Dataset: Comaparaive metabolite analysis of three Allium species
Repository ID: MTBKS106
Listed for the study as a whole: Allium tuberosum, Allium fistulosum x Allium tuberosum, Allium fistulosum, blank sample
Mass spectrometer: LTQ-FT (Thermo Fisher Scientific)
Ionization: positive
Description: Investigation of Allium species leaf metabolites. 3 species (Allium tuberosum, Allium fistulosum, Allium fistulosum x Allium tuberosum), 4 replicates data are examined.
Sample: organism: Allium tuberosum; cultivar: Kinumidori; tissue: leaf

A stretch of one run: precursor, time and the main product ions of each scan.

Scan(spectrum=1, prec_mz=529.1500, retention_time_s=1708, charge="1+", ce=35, mz_values=np.array([263.226,368.983,423.940,441.406,442.067,443.137,456.422,457.192,464.753,469.151,469.929,483.236,484.403,485.315,487.184,487.913,493.161,510.330,511.173,512.920,513.851,515.090]), intensity_values=np.array([18,21,19,31,66,39,27,23,72,33,100,34,38,75,17,46,37,50,62,68,50,25]))

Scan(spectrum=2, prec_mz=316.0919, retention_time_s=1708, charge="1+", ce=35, mz_values=np.array([94.941,177.135,185.980,203.171,219.219,237.130,256.273,260.886,265.814,271.124,272.128,273.093,275.000,281.284,283.847,288.121,296.128,299.278,300.164,301.276,306.793,308.868]), intensity_values=np.array([18,44,12,31,13,18,14,100,19,16,31,84,31,21,26,48,15,23,69,21,55,19]))

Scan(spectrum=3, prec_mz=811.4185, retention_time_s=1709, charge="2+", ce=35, mz_values=np.array([308.237,666.093,667.027,680.116,681.071,722.656,727.696,728.668,736.364,737.092,788.104,789.037,793.241,801.678,994.406,1065.460,1066.513,1164.593,1165.600,1166.629,1221.579,1222.665]), intensity_values=np.array([5,22,4,75,14,22,7,5,100,87,30,8,11,8,6,12,5,25,15,5,11,6]))

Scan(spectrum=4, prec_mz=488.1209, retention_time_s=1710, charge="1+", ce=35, mz_values=np.array([149.053,205.032,220.969,223.083,239.282,249.032,265.001,266.145,398.888,400.051,401.084,428.153,434.529,442.048,443.209,455.113,456.206,469.090,470.192,471.030,472.010,472.956]), intensity_values=np.array([48,6,4,100,3,5,11,5,19,12,7,4,6,11,5,3,5,17,17,12,40,8]))

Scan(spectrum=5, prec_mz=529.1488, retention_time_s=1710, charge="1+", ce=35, mz_values=np.array([281.185,306.945,323.001,385.244,408.899,415.260,424.039,431.025,441.832,443.111,447.736,456.868,464.877,469.750,484.761,485.387,487.790,501.238,510.174,511.035,513.014,513.895]), intensity_values=np.array([13,19,15,14,21,17,24,17,50,40,14,25,39,100,14,25,35,14,38,77,69,56]))

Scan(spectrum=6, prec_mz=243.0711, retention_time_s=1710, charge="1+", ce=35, mz_values=np.array([77.100,95.090,145.003,155.051,168.962,183.195,187.167,197.138,199.076,201.961,206.180,207.118,211.037,212.100,215.233,222.142,225.111,226.172,227.263,228.206,235.219]), intensity_values=np.array([7,6,6,4,4,8,5,15,32,84,6,7,5,7,15,10,100,5,11,7,25]))

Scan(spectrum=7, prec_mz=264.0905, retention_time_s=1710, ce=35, mz_values=np.array([236.047,246.260,248.978]), intensity_values=np.array([3,10,100]))

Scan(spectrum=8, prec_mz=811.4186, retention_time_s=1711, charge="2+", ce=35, mz_values=np.array([456.193,666.098,680.072,681.036,722.656,723.599,728.122,736.371,737.030,737.928,788.155,788.998,793.292,794.024,802.049,994.485,1065.471,1066.482,1164.529,1165.593,1221.612,1222.655]), intensity_values=np.array([6,20,93,20,25,6,8,100,98,8,36,6,10,7,7,8,12,6,28,19,13,6]))

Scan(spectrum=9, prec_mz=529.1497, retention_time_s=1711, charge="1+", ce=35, mz_values=np.array([263.173,280.995,366.778,384.889,413.124,424.009,441.012,441.954,443.149,447.989,464.866,469.496,484.555,485.331,487.933,492.869,510.196,511.147,513.178,513.926,519.678,520.496]), intensity_values=np.array([24,43,21,23,25,25,48,38,19,21,50,78,20,30,58,24,61,100,64,34,22,26]))

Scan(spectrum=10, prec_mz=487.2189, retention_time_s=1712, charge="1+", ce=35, mz_values=np.array([204.999,238.144,239.270,249.070,265.087,283.056,309.028,325.030,357.110,397.090,399.128,400.126,413.009,426.966,430.980,443.223,451.021,455.132,468.999,470.449,471.066,472.114]), intensity_values=np.array([4,9,5,8,24,7,3,16,3,4,62,12,8,6,7,8,14,9,100,8,67,27]))

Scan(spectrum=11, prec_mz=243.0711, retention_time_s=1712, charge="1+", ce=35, mz_values=np.array([123.140,129.063,155.066,159.188,172.024,173.169,186.931,197.072,198.779,202.023,207.247,211.263,215.129,221.886,225.263,227.234,233.222]), intensity_values=np.array([4,5,4,5,7,5,8,15,12,86,5,5,12,9,100,4,5]))

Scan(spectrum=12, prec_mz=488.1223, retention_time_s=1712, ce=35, mz_values=np.array([149.111,205.062,223.044,265.150,266.029,309.079,310.232,326.108,397.188,398.378,399.100,400.140,401.006,434.667,441.969,452.230,456.190,468.999,470.070,471.075,472.041,473.018]), intensity_values=np.array([50,8,100,21,8,10,5,7,5,9,29,39,21,5,17,6,11,44,36,8,82,15]))

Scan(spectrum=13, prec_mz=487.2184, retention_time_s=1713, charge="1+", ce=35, mz_values=np.array([249.118,265.089,325.062,377.091,383.041,395.046,397.122,399.091,400.036,407.171,413.042,431.006,433.107,450.954,455.152,469.001,471.049]), intensity_values=np.array([4,21,6,3,6,3,4,41,6,4,15,7,3,18,4,100,33]))

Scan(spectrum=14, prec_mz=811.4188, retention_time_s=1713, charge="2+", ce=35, mz_values=np.array([666.066,680.109,681.102,722.631,727.535,736.621,737.561,787.832,788.567,793.179,793.882,802.131,994.495,1065.519,1066.503,1164.547,1165.593,1221.596,1222.549]), intensity_values=np.array([12,48,11,11,3,100,15,8,11,6,5,4,4,6,4,16,11,7,3]))

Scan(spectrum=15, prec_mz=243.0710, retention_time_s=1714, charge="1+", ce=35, mz_values=np.array([77.045,109.074,147.135,159.017,161.125,173.180,182.949,197.067,198.978,200.151,202.093,205.218,207.093,213.211,215.234,222.086,225.134,226.006,227.238,228.193,234.162,235.131]), intensity_values=np.array([12,4,5,4,4,13,8,9,29,5,78,6,4,4,5,5,100,6,4,5,5,16]))

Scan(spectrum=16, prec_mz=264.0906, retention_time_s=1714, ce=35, mz_values=np.array([217.969,246.276,249.032,254.961]), intensity_values=np.array([5,11,100,3]))

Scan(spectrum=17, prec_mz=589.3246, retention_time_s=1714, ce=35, mz_values=np.array([304.916,323.105,341.247,379.255,424.677,426.980,441.317,466.872,498.925,501.969,503.082,543.128,544.168,545.217,546.424,553.067,556.876,559.055,570.594,571.301,573.108,574.948]), intensity_values=np.array([12,17,12,9,9,29,12,8,16,8,30,19,13,100,12,11,12,15,33,38,26,62]))

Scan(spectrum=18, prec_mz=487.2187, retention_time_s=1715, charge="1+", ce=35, mz_values=np.array([205.248,221.265,238.172,249.125,265.141,325.062,397.017,399.145,400.196,413.068,431.006,433.011,443.290,450.449,451.116,468.996,469.936,470.946,471.919]), intensity_values=np.array([5,3,3,6,24,8,7,47,6,14,6,10,3,12,11,100,3,50,5]))

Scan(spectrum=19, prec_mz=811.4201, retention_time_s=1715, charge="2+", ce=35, mz_values=np.array([666.092,667.050,680.103,681.068,722.717,736.584,737.415,787.876,788.581,793.126,794.120,801.830,994.488,1065.559,1066.561,1164.544,1165.558,1221.600,1222.559]), intensity_values=np.array([15,3,50,9,10,100,18,8,14,7,6,9,3,8,5,16,10,6,5]))

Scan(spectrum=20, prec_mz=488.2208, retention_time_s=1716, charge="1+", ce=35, mz_values=np.array([149.055,223.138,249.066,265.017,266.171,267.063,325.080,397.902,399.042,400.131,401.135,415.155,441.962,443.897,450.171,452.021,456.209,470.041,471.419,472.169,473.111,481.262]), intensity_values=np.array([22,71,13,30,24,10,14,9,16,84,30,8,15,7,10,8,15,82,34,100,46,12]))

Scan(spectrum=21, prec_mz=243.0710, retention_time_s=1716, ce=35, mz_values=np.array([77.011,155.100,159.104,183.020,185.234,186.962,197.001,199.013,201.170,202.097,207.087,211.109,215.138,219.176,219.959,222.251,223.259,225.175,227.117,234.070,235.094,235.765]), intensity_values=np.array([6,8,4,6,5,5,7,11,10,44,9,5,15,4,6,4,5,100,13,13,26,6]))

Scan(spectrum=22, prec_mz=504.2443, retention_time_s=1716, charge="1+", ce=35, mz_values=np.array([255.313,340.822,382.870,413.020,418.081,430.960,440.486,450.690,451.350,456.121,460.166,462.166,462.977,469.121,471.992,473.077,481.189,485.393,486.254,487.011,487.982,489.034]), intensity_values=np.array([12,6,8,6,14,7,6,7,6,6,47,6,6,86,31,22,6,20,49,94,100,38]))

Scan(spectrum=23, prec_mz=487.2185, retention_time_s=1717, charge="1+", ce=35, mz_values=np.array([238.256,239.230,249.172,263.121,265.137,325.128,376.943,399.025,400.113,413.090,430.499,431.125,432.833,450.900,451.530,455.161,468.956,470.992,472.066]), intensity_values=np.array([4,3,5,4,11,5,5,20,10,8,4,6,4,10,3,6,100,35,4]))

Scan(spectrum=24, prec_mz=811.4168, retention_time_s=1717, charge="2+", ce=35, mz_values=np.array([665.961,666.776,680.066,681.033,722.584,723.506,727.705,736.602,737.517,788.046,788.923,793.216,794.144,801.715,994.535,1065.477,1066.532,1164.573,1165.587,1221.655,1222.668]), intensity_values=np.array([12,3,46,12,11,3,4,100,20,17,3,8,4,6,4,6,4,15,9,7,5]))

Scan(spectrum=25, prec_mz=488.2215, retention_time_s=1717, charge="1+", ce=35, mz_values=np.array([148.993,223.022,265.081,266.139,282.168,283.959,322.657,324.965,326.048,398.032,398.991,400.050,401.121,428.040,442.111,444.175,456.315,469.156,470.073,470.798,471.982,472.924]), intensity_values=np.array([12,24,20,22,6,8,6,6,6,6,17,52,24,8,21,9,7,10,23,9,100,29]))

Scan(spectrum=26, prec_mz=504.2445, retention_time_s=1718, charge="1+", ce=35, mz_values=np.array([301.763,332.159,368.855,370.014,408.744,413.051,414.031,418.032,431.108,433.463,442.406,451.245,457.971,459.206,460.264,468.920,472.270,472.905,486.267,486.949,488.025,489.073]), intensity_values=np.array([4,5,4,6,3,9,5,15,8,4,6,6,13,9,35,71,4,5,15,100,89,34]))

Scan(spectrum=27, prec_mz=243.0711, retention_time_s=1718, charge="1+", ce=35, mz_values=np.array([77.078,113.148,163.022,164.903,173.207,175.169,179.055,185.067,187.229,197.138,199.019,201.133,201.998,211.988,213.182,215.031,221.145,222.040,225.249,227.193,234.075,235.183]), intensity_values=np.array([10,4,3,10,4,3,3,4,4,6,12,7,73,8,5,18,3,3,100,4,6,33]))

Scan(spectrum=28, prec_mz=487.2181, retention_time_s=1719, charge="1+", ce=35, mz_values=np.array([205.030,221.216,238.214,239.149,249.063,265.149,281.223,309.208,325.120,383.187,397.062,399.029,400.168,413.064,430.971,432.972,443.360,451.125,455.062,468.309,468.973,470.982]), intensity_values=np.array([4,4,4,5,7,36,4,4,10,4,4,63,9,16,5,13,12,17,6,9,100,49]))

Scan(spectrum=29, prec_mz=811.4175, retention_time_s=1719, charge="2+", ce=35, mz_values=np.array([666.111,666.997,680.096,680.930,722.612,723.504,727.636,736.310,737.022,737.961,788.181,789.093,793.573,801.671,994.492,1065.523,1066.561,1164.579,1165.563,1166.533,1221.635,1222.597]), intensity_values=np.array([21,4,81,16,23,7,5,94,100,6,38,8,13,7,7,13,8,29,16,5,13,7]))

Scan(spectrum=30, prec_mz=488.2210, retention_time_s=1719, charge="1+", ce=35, mz_values=np.array([149.091,223.047,249.112,265.138,265.997,267.119,316.127,399.038,400.144,401.031,416.339,424.059,427.073,427.997,429.060,442.071,451.533,456.128,470.210,471.322,472.049,473.080]), intensity_values=np.array([9,39,10,8,23,11,8,25,50,11,8,7,7,11,11,36,8,12,56,9,100,23]))

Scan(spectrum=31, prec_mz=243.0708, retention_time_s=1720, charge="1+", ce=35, mz_values=np.array([77.067,95.133,143.156,175.132,179.112,197.227,199.174,201.897,205.105,207.201,211.106,215.213,220.199,224.120,225.175,235.277]), intensity_values=np.array([7,3,6,4,3,5,10,59,4,7,4,11,8,4,100,23]))

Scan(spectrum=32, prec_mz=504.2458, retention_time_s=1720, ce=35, mz_values=np.array([263.180,279.009,282.106,367.225,383.125,413.014,432.945,441.047,451.109,459.674,460.310,461.203,462.777,468.942,471.984,473.105,478.048,485.949,486.841,487.967,488.949,494.897]), intensity_values=np.array([10,12,11,8,13,8,9,8,19,9,49,7,11,91,25,15,8,33,87,83,100,20]))

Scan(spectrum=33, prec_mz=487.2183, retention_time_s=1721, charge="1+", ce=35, mz_values=np.array([189.164,239.265,249.133,265.137,283.104,325.052,376.976,383.027,395.202,399.033,400.028,407.251,413.045,427.051,430.890,433.048,443.327,450.960,455.206,469.026,471.012,471.979]), intensity_values=np.array([4,4,8,20,5,5,3,7,4,55,8,4,14,4,4,4,3,21,3,100,73,5]))

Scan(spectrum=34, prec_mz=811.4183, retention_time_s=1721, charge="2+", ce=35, mz_values=np.array([666.113,679.878,680.535,722.403,723.169,727.699,736.363,737.073,738.060,788.075,788.932,793.255,794.079,801.741,994.415,1065.502,1066.483,1164.589,1165.580,1166.635,1221.568,1222.588]), intensity_values=np.array([17,49,40,14,11,7,100,86,4,29,6,12,6,11,7,12,6,25,14,5,11,7]))

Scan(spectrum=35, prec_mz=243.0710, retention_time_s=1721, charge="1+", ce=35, mz_values=np.array([77.078,155.190,165.142,169.024,173.118,183.119,187.122,192.981,197.018,198.227,199.178,201.191,202.038,215.243,219.929,222.143,223.201,225.109,226.125,227.130,234.291,235.281]), intensity_values=np.array([4,6,7,3,10,5,6,4,7,9,8,5,56,6,7,11,3,100,4,10,6,11]))

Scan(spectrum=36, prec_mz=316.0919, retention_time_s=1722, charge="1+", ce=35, mz_values=np.array([150.996,178.107,190.114,195.143,219.228,233.060,234.196,252.205,258.927,261.028,270.270,274.800,279.082,288.045,291.150,292.920,297.356,298.328,300.230,300.939,302.059,308.242]), intensity_values=np.array([10,8,8,14,10,11,8,15,10,69,15,53,35,12,8,20,52,100,22,12,11,10]))

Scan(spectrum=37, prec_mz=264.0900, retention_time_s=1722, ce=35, mz_values=np.array([235.938,246.179,248.062,248.967]), intensity_values=np.array([3,5,3,100]))

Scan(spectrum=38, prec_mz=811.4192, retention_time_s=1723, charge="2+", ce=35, mz_values=np.array([666.149,680.129,681.088,722.641,727.725,736.591,737.544,787.834,788.542,793.179,793.969,801.809,1065.539,1066.555,1164.552,1165.572,1166.615,1221.589,1222.627]), intensity_values=np.array([14,47,8,11,5,100,16,9,12,5,4,7,9,4,15,8,4,5,4]))

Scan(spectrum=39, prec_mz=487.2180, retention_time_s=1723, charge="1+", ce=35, mz_values=np.array([239.042,249.053,265.136,266.176,282.825,325.092,368.913,383.036,396.999,399.008,400.157,412.901,427.010,440.997,443.167,450.806,455.136,468.990,470.946,472.068]), intensity_values=np.array([5,10,30,3,4,10,4,4,4,56,7,5,5,5,7,9,10,49,100,5]))

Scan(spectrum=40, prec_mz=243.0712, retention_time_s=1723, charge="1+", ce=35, mz_values=np.array([77.012,158.168,173.168,197.203,199.097,202.004,207.147,211.168,215.138,222.057,225.145,234.256,235.091]), intensity_values=np.array([5,4,4,5,5,53,4,5,7,5,100,4,26]))

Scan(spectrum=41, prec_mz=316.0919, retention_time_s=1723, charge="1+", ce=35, mz_values=np.array([122.993,218.218,219.218,231.159,241.867,246.073,250.287,254.254,258.115,260.920,269.099,269.997,274.199,275.086,278.230,284.122,286.853,288.110,289.167,290.866,298.283,302.327]), intensity_values=np.array([14,18,16,14,13,15,16,25,15,87,21,31,25,87,15,13,21,56,24,17,100,26]))

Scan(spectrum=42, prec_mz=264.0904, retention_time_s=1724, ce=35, mz_values=np.array([218.133,222.937,235.942,246.210,249.041]), intensity_values=np.array([5,7,3,13,100]))

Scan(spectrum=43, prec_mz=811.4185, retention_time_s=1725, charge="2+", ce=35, mz_values=np.array([666.062,666.991,679.816,680.652,722.624,723.561,728.086,736.378,737.037,737.915,788.146,789.148,793.434,801.684,994.444,1065.457,1066.540,1164.567,1165.597,1166.674,1221.619,1222.599]), intensity_values=np.array([20,7,39,54,23,7,7,100,95,8,36,10,18,11,6,12,8,30,17,6,12,8]))

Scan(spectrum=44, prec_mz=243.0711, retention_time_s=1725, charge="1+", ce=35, mz_values=np.array([109.113,187.147,199.178,201.249,202.061,207.134,211.080,215.162,220.019,221.165,221.949,225.104,227.236,228.885,231.108,234.951,235.734]), intensity_values=np.array([4,7,14,6,66,8,4,17,5,6,9,100,5,4,3,13,6]))

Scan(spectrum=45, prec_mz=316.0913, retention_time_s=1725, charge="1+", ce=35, mz_values=np.array([196.826,212.161,217.070,218.226,230.050,240.214,245.088,256.128,261.139,273.227,274.894,276.989,280.259,284.142,288.197,292.898,297.164,298.138,300.169,300.924,302.171,307.872]), intensity_values=np.array([12,14,18,14,16,15,18,15,47,45,62,24,15,12,25,11,83,100,39,13,25,58]))

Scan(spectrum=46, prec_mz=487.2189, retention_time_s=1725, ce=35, mz_values=np.array([204.944,249.078,265.137,283.083,308.966,325.102,383.171,397.009,399.125,400.062,400.834,427.154,441.163,443.262,450.900,455.032,469.048,470.975,471.984]), intensity_values=np.array([3,8,33,4,4,8,5,7,58,10,4,3,5,5,4,7,36,100,10]))

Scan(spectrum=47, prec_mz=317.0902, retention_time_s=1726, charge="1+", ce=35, mz_values=np.array([201.014,213.188,219.271,222.973,231.169,242.018,243.150,247.274,253.060,254.959,261.087,262.195,271.105,273.022,275.326,278.867,280.350,285.075,288.048,299.104,301.136,303.021]), intensity_values=np.array([7,6,7,5,6,13,6,9,9,8,24,5,36,5,7,16,5,43,6,100,9,6]))

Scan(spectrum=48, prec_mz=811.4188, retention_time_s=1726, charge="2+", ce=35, mz_values=np.array([666.091,680.067,681.017,722.644,736.598,737.387,787.808,788.658,793.367,802.130,994.511,1065.525,1066.596,1164.550,1165.537,1166.648,1221.616,1222.620]), intensity_values=np.array([12,48,11,12,100,13,9,10,6,4,5,6,4,16,10,3,6,4]))

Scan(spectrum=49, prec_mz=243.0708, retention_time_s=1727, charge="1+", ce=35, mz_values=np.array([95.131,105.091,149.173,165.200,169.171,183.021,186.188,187.182,197.096,199.014,201.879,215.218,225.159,226.184,228.777,230.979,234.290,235.224]), intensity_values=np.array([5,4,4,9,4,9,3,9,23,27,76,14,100,9,8,5,7,23]))

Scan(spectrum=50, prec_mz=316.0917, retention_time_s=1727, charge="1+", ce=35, mz_values=np.array([204.158,212.174,250.106,254.193,257.074,261.061,265.102,269.022,270.110,270.820,272.207,273.178,274.857,279.042,284.257,287.860,292.917,294.179,297.344,299.367,300.118,301.879]), intensity_values=np.array([14,15,22,12,14,40,16,17,19,16,29,34,57,17,15,50,12,22,100,14,16,18]))

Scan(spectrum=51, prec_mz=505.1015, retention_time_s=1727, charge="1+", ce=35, mz_values=np.array([283.120,461.183,473.083,487.049,488.927]), intensity_values=np.array([4,8,100,39,58]))

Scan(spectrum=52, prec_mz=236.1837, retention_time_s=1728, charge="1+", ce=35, mz_values=np.array([86.101,87.118,166.196]), intensity_values=np.array([100,56,12]))

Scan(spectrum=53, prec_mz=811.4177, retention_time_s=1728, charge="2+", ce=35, mz_values=np.array([308.227,439.066,666.133,680.082,681.028,722.712,728.272,736.298,737.023,738.014,788.125,789.127,793.544,802.024,994.391,1065.527,1066.485,1164.578,1165.543,1166.639,1221.566,1222.636]), intensity_values=np.array([5,4,23,82,17,22,7,82,100,6,27,7,13,11,6,14,7,28,17,6,13,7]))

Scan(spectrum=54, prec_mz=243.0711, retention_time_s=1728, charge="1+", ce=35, mz_values=np.array([143.166,144.044,147.136,155.111,175.109,187.229,197.111,198.155,199.024,202.087,205.043,207.161,215.184,220.003,221.904,225.144,226.096,227.014,234.947]), intensity_values=np.array([3,5,5,6,3,3,10,3,13,62,4,10,13,5,11,100,18,6,20]))

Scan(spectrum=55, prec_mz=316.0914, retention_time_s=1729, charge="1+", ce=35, mz_values=np.array([113.952,176.173,244.309,245.182,253.063,255.920,258.106,259.069,260.964,263.311,272.104,273.157,274.251,275.039,279.146,281.717,285.849,287.718,297.311,298.167,301.220,305.952]), intensity_values=np.array([16,10,13,10,10,23,22,19,69,11,12,24,13,26,15,17,36,10,95,100,16,25]))

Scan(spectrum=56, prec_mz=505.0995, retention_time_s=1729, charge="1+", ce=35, mz_values=np.array([283.128,461.136,473.101,487.064,488.955]), intensity_values=np.array([4,8,100,37,57]))

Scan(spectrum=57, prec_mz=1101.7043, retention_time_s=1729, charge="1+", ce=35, mz_values=np.array([339.330,485.331,486.282,504.206,536.360,607.335,632.364,633.332,647.292,648.313,665.250,666.271,860.564,873.623,892.281,893.300,971.495,1043.463,1044.591,1074.510,1083.520,1084.651]), intensity_values=np.array([7,21,18,8,3,11,5,3,27,15,100,68,4,5,11,7,6,10,15,3,15,31]))

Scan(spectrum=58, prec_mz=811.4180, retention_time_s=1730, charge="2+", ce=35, mz_values=np.array([666.072,680.072,681.084,722.681,728.259,736.605,737.580,788.166,789.163,793.239,793.996,801.834,994.557,1065.454,1066.547,1164.581,1165.562,1221.558,1222.595]), intensity_values=np.array([12,48,8,13,4,100,14,17,5,7,4,8,3,5,5,16,9,6,4]))

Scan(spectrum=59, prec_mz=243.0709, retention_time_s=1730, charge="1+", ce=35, mz_values=np.array([77.094,93.076,155.030,171.151,173.189,175.046,186.187,187.236,197.201,199.117,201.183,202.021,207.049,211.052,213.140,215.258,221.245,222.053,225.216,226.095,234.897]), intensity_values=np.array([9,4,3,5,8,3,4,8,3,9,6,56,8,4,3,15,5,10,100,14,15]))

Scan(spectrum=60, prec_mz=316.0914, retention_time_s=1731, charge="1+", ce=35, mz_values=np.array([227.100,241.274,249.054,261.084,269.744,272.262,273.247,274.843,276.921,279.144,285.912,288.265,291.024,293.097,297.092,298.203,299.180,301.297,302.175,307.785,309.669,311.336]), intensity_values=np.array([9,11,10,100,41,13,43,59,11,13,14,13,13,11,34,32,11,40,16,9,10,11]))

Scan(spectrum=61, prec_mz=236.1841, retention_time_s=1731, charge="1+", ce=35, mz_values=np.array([86.102,166.131]), intensity_values=np.array([100,12]))

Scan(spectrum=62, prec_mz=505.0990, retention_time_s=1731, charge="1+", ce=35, mz_values=np.array([283.082,461.129,473.054,487.126,488.979]), intensity_values=np.array([5,8,100,34,56]))

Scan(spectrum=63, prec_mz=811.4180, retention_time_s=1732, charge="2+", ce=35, mz_values=np.array([665.775,666.410,679.803,680.502,722.626,723.410,727.942,736.565,737.501,788.201,789.229,793.558,801.698,994.480,1065.519,1066.557,1164.538,1165.596,1166.633,1221.569,1222.562]), intensity_values=np.array([7,9,26,32,10,3,6,100,22,18,3,10,6,4,8,3,18,9,3,8,5]))
